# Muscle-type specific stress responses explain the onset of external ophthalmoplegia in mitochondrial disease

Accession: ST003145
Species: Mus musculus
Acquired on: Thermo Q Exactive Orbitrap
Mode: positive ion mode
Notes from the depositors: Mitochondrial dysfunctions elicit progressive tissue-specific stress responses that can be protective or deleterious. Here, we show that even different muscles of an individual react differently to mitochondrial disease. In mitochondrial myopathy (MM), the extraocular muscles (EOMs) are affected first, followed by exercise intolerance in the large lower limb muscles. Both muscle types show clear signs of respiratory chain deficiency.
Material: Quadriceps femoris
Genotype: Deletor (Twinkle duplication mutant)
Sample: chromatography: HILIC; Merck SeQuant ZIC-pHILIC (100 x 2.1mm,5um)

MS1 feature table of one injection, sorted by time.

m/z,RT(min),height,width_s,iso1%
207.113,5.43,4.9e5,13,-
119.070,5.43,4.8e5,3,-
226.082,5.43,3.5e5,13,-
184.118,5.43,3.1e5,8,-
378.015,5.43,2.6e5,17,-
404.218,5.43,2.5e5,12,-
93.070,5.43,2.3e5,15,-
232.129,5.43,2.3e5,16,-
264.096,5.43,1.7e5,22,-
503.075,5.43,1.6e5,13,-
201.052,5.43,1.6e5,25,-
251.077,5.43,1.6e5,19,-
188.068,5.43,1.6e5,13,-
333.133,5.43,1.5e5,6,-
340.223,5.43,1.1e5,25,-
103.054,5.45,1.1e6,15,11
144.081,5.45,4.5e5,12,-
72.081,5.45,3.8e5,9,-
437.104,5.45,2.0e5,14,-
481.093,5.45,2.0e5,13,-
268.104,5.45,1.8e5,14,-
229.060,5.45,1.6e5,34,-
332.186,5.45,1.4e5,29,-
332.170,5.45,1.3e5,7,-
421.138,5.45,1.3e5,9,-
189.074,5.47,1.8e6,14,-
246.134,5.47,3.9e5,15,-
251.129,5.47,2.5e5,25,-
107.049,5.47,2.3e5,12,-
421.979,5.47,2.1e5,17,-
188.165,5.47,1.8e5,22,-
166.102,5.47,1.8e5,12,-
77.039,5.47,1.8e5,11,-
146.980,5.47,1.7e5,26,-
193.134,5.47,1.5e5,34,-
400.177,5.47,1.4e5,9,-
313.176,5.47,1.3e5,32,-
472.175,5.47,1.2e5,16,-
199.181,5.47,1.1e5,11,-
446.219,5.49,1.4e6,9,20
166.094,5.49,1.1e6,16,-
252.125,5.49,9.6e5,25,12
167.084,5.49,7.2e5,14,-
180.033,5.49,5.7e5,19,-
190.086,5.49,5.4e5,13,-
445.223,5.49,3.8e5,8,-
248.064,5.49,2.5e5,13,-
195.088,5.49,1.7e5,11,-
226.024,5.49,1.4e5,13,-
200.238,5.49,1.3e5,27,-
101.060,5.51,1.5e6,9,-
71.049,5.51,9.9e5,8,-
90.055,5.51,8.2e5,35,-
227.139,5.51,8.1e5,51,15
86.060,5.51,3.1e5,57,-
200.128,5.51,2.9e5,12,-
216.067,5.51,2.5e5,19,-
113.035,5.51,2.5e5,14,-
186.093,5.51,2.2e5,23,-
302.160,5.51,2.2e5,11,-
301.140,5.51,2.2e5,22,-
135.003,5.51,1.8e5,19,-
384.203,5.51,1.1e5,18,-
454.120,5.53,9.1e5,11,20
245.077,5.53,2.9e5,16,-
298.167,5.54,1.7e6,22,-
476.102,5.54,4.7e5,12,-
290.044,5.54,4.6e5,18,-
263.130,5.54,3.9e5,20,-
395.005,5.54,3.2e5,16,-
368.106,5.54,3.0e5,11,-
329.033,5.54,2.8e5,14,-
250.051,5.54,2.4e5,20,-
188.128,5.54,1.7e5,21,-
319.096,5.54,1.6e5,15,-
156.985,5.54,1.4e5,39,-
245.119,5.54,1.2e5,21,-
457.006,5.56,2.4e5,19,-
478.147,5.56,1.7e5,11,-
262.134,5.56,1.3e5,13,-
305.015,5.56,1.2e5,16,-
267.059,5.56,1.1e5,16,-
80.050,5.58,1.2e5,15,-
351.041,5.60,2.6e5,18,-
199.043,5.60,1.1e5,13,-
137.074,5.60,1.0e5,13,-
302.126,5.62,1.5e6,16,-
311.023,5.62,1.4e6,18,11
280.144,5.62,8.0e5,22,-
373.023,5.62,3.6e5,19,-
299.170,5.62,2.5e5,21,-
372.186,5.62,2.2e5,26,-
141.066,5.62,2.1e5,7,-
183.088,5.62,1.2e5,13,-
193.095,5.62,1.1e5,30,-
101.060,5.64,2.0e6,9,5
71.049,5.64,1.6e6,9,4
83.049,5.64,1.0e6,19,-
282.144,5.64,3.5e5,21,-
112.076,5.64,2.5e5,14,-
229.140,5.64,1.8e5,14,-
112.087,5.64,1.5e5,36,-
258.100,5.64,1.4e5,15,-
157.097,5.64,1.3e5,14,-
160.097,5.66,7.7e5,21,-
139.098,5.66,5.4e5,20,7
297.171,5.66,3.9e5,23,-
72.081,5.66,3.7e5,12,-
89.060,5.66,2.3e5,19,-
181.045,5.66,2.1e5,16,-
447.182,5.66,1.9e5,15,-
295.137,5.68,4.6e5,14,12
261.121,5.68,3.3e5,28,15
200.090,5.68,2.0e5,14,-
326.198,5.68,2.0e5,25,-
237.114,5.70,4.7e5,19,-
265.027,5.70,1.7e5,16,-
254.141,5.72,8.7e5,18,-
259.096,5.72,6.0e5,16,9
187.058,5.72,4.0e5,15,-
253.144,5.72,2.2e5,16,-
257.080,5.72,1.7e5,25,-
236.118,5.72,1.2e5,16,-
180.102,5.72,1.1e5,18,-
59.061,5.74,9.4e5,147,-
165.076,5.74,3.0e5,14,-
98.097,5.74,1.6e5,16,-
117.102,5.74,1.2e5,8,-
168.066,5.76,1.4e5,16,-
265.130,5.78,4.9e5,12,-
267.120,5.80,5.0e5,9,-
310.132,5.80,3.4e5,7,-
332.114,5.80,1.7e5,8,-
191.085,5.80,1.7e5,16,-
318.900,5.80,1.6e5,15,-
292.122,5.80,1.3e5,6,-
241.079,5.80,1.2e5,9,-
184.920,5.82,1.8e5,16,-
164.038,5.82,1.7e5,6,-
209.117,5.82,1.4e5,8,-
128.071,5.82,1.3e5,10,-
208.099,5.82,1.3e5,12,-
312.166,5.82,1.2e5,6,-
330.060,5.84,2.1e5,12,-
227.128,5.84,2.1e5,9,-
295.101,5.84,1.4e5,6,-
269.125,5.86,1.5e6,10,-
130.050,5.86,5.1e5,17,-
255.139,5.86,2.9e5,15,-
132.077,5.86,2.0e5,39,-
327.008,5.86,1.9e5,22,-
239.103,5.86,1.8e5,8,-
163.112,5.86,1.5e5,16,-
156.138,5.86,1.4e5,5,-
146.081,5.86,1.4e5,13,-
439.161,5.86,1.3e5,6,-
209.154,5.86,1.2e5,28,-
88.076,5.88,8.0e5,15,-
85.028,5.88,4.2e5,7,-
308.956,5.88,1.9e5,6,-
158.081,5.88,1.8e5,6,-
264.170,5.88,1.8e5,10,-
55.029,5.88,1.6e5,5,-
264.992,5.90,4.4e5,14,-
161.092,5.90,4.2e5,14,-
143.032,5.90,1.9e5,7,-
329.227,5.91,4.4e5,26,-
160.062,5.91,3.0e5,7,-
216.067,5.91,2.0e5,7,-
243.159,5.91,1.6e5,8,-
182.104,5.93,1.3e6,14,-
137.054,5.93,1.2e6,13,-
217.119,5.93,6.7e5,14,-
286.974,5.93,4.6e5,17,-
250.105,5.93,4.6e5,14,-
222.036,5.93,4.4e5,17,-
193.144,5.93,4.2e5,51,-
148.097,5.93,2.6e5,9,-
329.005,5.93,2.2e5,14,-
221.092,5.93,1.9e5,8,-
198.087,5.93,1.4e5,7,-
101.071,5.93,1.1e5,10,-
240.109,5.95,1.5e6,13,-
137.088,5.95,1.5e6,10,-
137.002,5.95,1.1e6,13,-
154.072,5.95,9.0e5,12,-
178.072,5.95,7.5e5,13,-
244.006,5.95,6.6e5,9,-
107.967,5.95,5.3e5,12,-
67.029,5.95,2.2e5,26,-
328.223,5.97,2.1e6,31,-
119.035,5.97,1.1e6,13,-
380.044,5.97,4.4e5,6,-
463.031,5.97,3.3e5,12,-
274.081,5.97,3.2e5,6,-
59.073,5.97,2.5e5,20,-
201.123,5.97,2.5e5,21,-
220.950,5.97,2.3e5,8,-
91.687,5.97,1.8e5,17,-
423.012,5.97,1.8e5,14,-
183.102,5.97,1.7e5,21,-
59.049,5.97,1.5e5,9,-
200.054,5.99,1.7e6,16,14
339.030,5.99,9.3e5,13,-
206.103,5.99,5.2e5,14,-
172.116,5.99,4.2e5,30,-
118.050,5.99,3.0e5,6,-
110.035,5.99,1.8e5,9,-
104.071,6.01,2.6e6,22,-
317.048,6.01,1.5e6,13,16
177.000,6.01,5.1e5,19,-
296.063,6.01,4.2e5,13,-
55.029,6.01,3.9e5,12,-
310.176,6.01,3.6e5,47,-
241.113,6.01,2.8e5,8,-
136.038,6.01,2.7e5,9,-
219.098,6.01,2.2e5,19,-
401.030,6.01,2.1e5,10,-
187.058,6.01,2.0e5,8,-
160.025,6.03,9.9e5,16,-
190.108,6.03,8.2e5,17,-
137.036,6.03,6.5e5,12,-
221.002,6.03,5.6e5,14,-
213.124,6.03,3.9e5,20,-
116.107,6.03,3.5e5,12,-
348.974,6.03,3.2e5,17,-
182.007,6.03,2.6e5,13,-
70.065,6.03,2.3e5,13,-
268.141,6.05,1.6e6,16,15
228.098,6.05,1.2e6,10,-
196.984,6.05,9.0e5,16,-
159.021,6.05,5.7e5,16,-
204.047,6.05,5.0e5,9,-
197.078,6.05,4.8e5,9,-
72.081,6.05,4.4e5,28,-
59.073,6.05,4.3e5,10,-
163.133,6.05,4.0e5,16,-
159.113,6.05,3.4e5,9,-
217.107,6.05,3.4e5,10,-
129.103,6.05,1.7e5,9,-
126.055,6.05,1.5e5,19,-
112.051,6.07,1.6e6,7,-
311.040,6.07,6.2e5,16,-
364.136,6.07,4.3e5,10,-
218.966,6.07,3.3e5,22,-
204.113,6.09,1.9e6,13,-
58.065,6.09,9.2e5,16,-
250.080,6.09,3.5e5,13,-
198.088,6.09,3.1e5,6,-
184.920,6.09,2.1e5,8,-
220.950,6.09,2.0e5,8,-
386.118,6.09,1.5e5,6,-
85.028,6.11,1.1e6,16,-
61.052,6.15,4.0e5,7,-
61.027,6.15,3.7e5,6,-
215.125,6.17,2.4e5,9,-
61.034,6.17,2.0e5,6,-
90.091,6.17,1.4e5,10,-
84.081,6.19,1.3e5,6,-
132.106,6.20,4.0e5,6,-
122.069,6.20,2.9e5,17,-
331.209,6.20,2.1e5,20,-
198.185,6.20,1.8e5,7,-
103.070,6.20,1.6e5,14,-
58.065,6.22,6.8e5,6,-
132.096,6.22,4.5e5,10,-
61.038,6.24,6.7e5,6,-
138.066,6.24,4.0e5,31,-
282.030,6.24,2.0e5,12,-
85.028,6.26,1.3e6,5,-
61.042,6.26,7.1e5,9,-
174.014,6.26,6.6e5,13,-
61.052,6.26,5.7e5,8,-
273.167,6.26,3.6e5,16,-
327.090,6.26,3.1e5,10,-
241.080,6.26,2.8e5,9,-
65.019,6.26,1.7e5,16,-
381.086,6.28,2.0e6,17,17
195.996,6.28,4.6e5,12,-
122.075,6.28,4.3e5,15,-
204.100,6.28,2.1e5,7,-
346.111,6.28,1.5e5,9,-
176.066,6.30,1.5e6,13,-
156.138,6.30,9.1e5,23,-
403.068,6.30,6.7e5,21,-
130.050,6.30,6.1e5,17,-
133.099,6.30,4.5e5,12,-
62.037,6.32,1.6e6,16,-
132.098,6.32,8.6e5,9,-
132.097,6.32,8.0e5,12,-
132.107,6.32,6.7e5,9,-
219.098,6.32,5.2e5,13,-
173.129,6.32,4.6e5,10,-
132.062,6.32,3.2e5,10,-
408.242,6.32,1.9e5,6,-
261.127,6.34,6.1e5,17,-
132.108,6.34,5.4e5,9,-
490.199,6.34,4.8e5,12,-
132.142,6.34,2.5e5,19,-
61.002,6.34,1.3e5,13,-
120.102,6.38,8.3e5,14,-
144.927,6.42,1.3e6,9,-
216.059,6.44,1.4e6,22,-
204.102,6.46,2.1e6,12,-
207.131,6.46,1.7e6,22,-
205.116,6.46,1.1e6,10,-
203.811,6.46,8.4e5,13,-
204.104,6.48,2.1e6,13,-
59.072,6.48,6.2e5,20,-
195.123,6.48,5.5e5,13,-
167.032,6.48,4.0e5,10,-
91.687,6.48,2.9e5,29,-
58.064,6.50,1.1e6,14,-
407.239,6.51,2.0e6,17,-
100.112,6.51,1.3e6,17,-
204.359,6.51,1.0e6,13,-
197.060,6.51,6.3e5,13,-
102.091,6.53,1.7e6,20,-
60.081,6.53,1.2e6,19,-
204.355,6.55,7.7e5,16,-
145.050,6.57,1.5e6,21,-
203.889,6.57,8.6e5,21,-
184.920,6.57,5.5e5,31,-
60.081,6.59,1.1e6,8,-
203.814,6.59,7.6e5,20,-
162.112,6.59,5.6e5,15,-
106.972,6.61,8.6e5,48,-
168.946,6.63,9.1e5,27,-
204.435,6.63,8.2e5,19,-
203.891,6.63,7.6e5,8,-
144.138,6.63,6.6e5,26,-
195.123,6.65,5.1e5,30,-
204.168,6.67,6.3e5,21,-
136.022,6.67,4.7e5,49,-
328.161,6.67,3.9e5,12,-
144.928,6.69,2.4e6,30,-
136.097,6.71,7.9e5,14,-
144.982,6.71,3.9e5,12,-
199.069,6.71,3.0e5,6,-
186.113,6.73,6.5e5,13,-
60.081,6.73,5.5e5,5,-
175.002,6.73,2.8e5,7,-
84.045,6.73,2.2e5,8,-
309.227,6.75,3.4e5,15,-
104.071,6.77,2.3e6,10,-
128.070,6.77,4.5e5,15,-
326.254,6.77,4.2e5,7,-
158.154,6.77,2.6e5,14,-
118.081,6.79,1.9e6,6,-
118.080,6.79,1.2e6,7,-
189.087,6.79,1.0e6,12,-
141.084,6.79,6.5e5,6,-
150.090,6.79,5.4e5,13,-
180.061,6.79,4.9e5,13,-
248.124,6.79,3.1e5,7,-
160.043,6.79,2.6e5,9,-
78.956,6.80,1.2e6,30,-
216.059,6.80,9.7e5,12,-
118.052,6.80,9.3e5,7,-
242.158,6.80,6.0e5,68,-
202.119,6.80,5.3e5,16,-
321.202,6.80,5.2e5,12,-
84.081,6.80,4.5e5,13,-
102.055,6.80,4.3e5,12,-
229.143,6.80,4.1e5,15,-
162.076,6.80,3.5e5,20,-
118.081,6.82,2.6e6,12,-
299.172,6.82,2.2e6,15,14
132.098,6.82,1.3e6,10,-
88.076,6.82,4.8e5,14,-
118.073,6.82,4.0e5,16,-
192.025,6.82,2.9e5,9,-
343.190,6.82,2.6e5,12,-
151.097,6.82,2.1e5,14,-
196.035,6.82,2.0e5,8,-
118.092,6.84,1.5e6,13,-
118.122,6.84,1.1e6,8,-
217.107,6.84,4.1e5,16,-
118.077,6.84,3.8e5,15,-
119.093,6.84,2.8e5,8,-
173.129,6.84,2.2e5,15,-
370.234,6.86,4.7e5,14,-
118.097,6.86,4.3e5,8,-
206.046,6.86,4.1e5,13,-
117.984,6.86,2.8e5,8,-
148.061,6.86,2.7e5,14,-
195.088,6.86,2.5e5,7,-
184.064,6.88,2.6e6,15,-
315.159,6.88,5.6e5,12,-
222.020,6.88,4.9e5,17,-
176.066,6.88,4.1e5,12,-
69.070,6.88,3.9e5,14,-
133.099,6.88,3.6e5,17,-
112.087,6.88,2.2e5,12,-
329.006,6.88,2.0e5,16,-
132.107,6.90,7.1e5,9,-
132.062,6.90,2.3e5,9,-
176.140,6.90,2.1e5,14,-
218.139,6.92,1.9e6,17,13
235.165,6.92,1.7e6,12,-
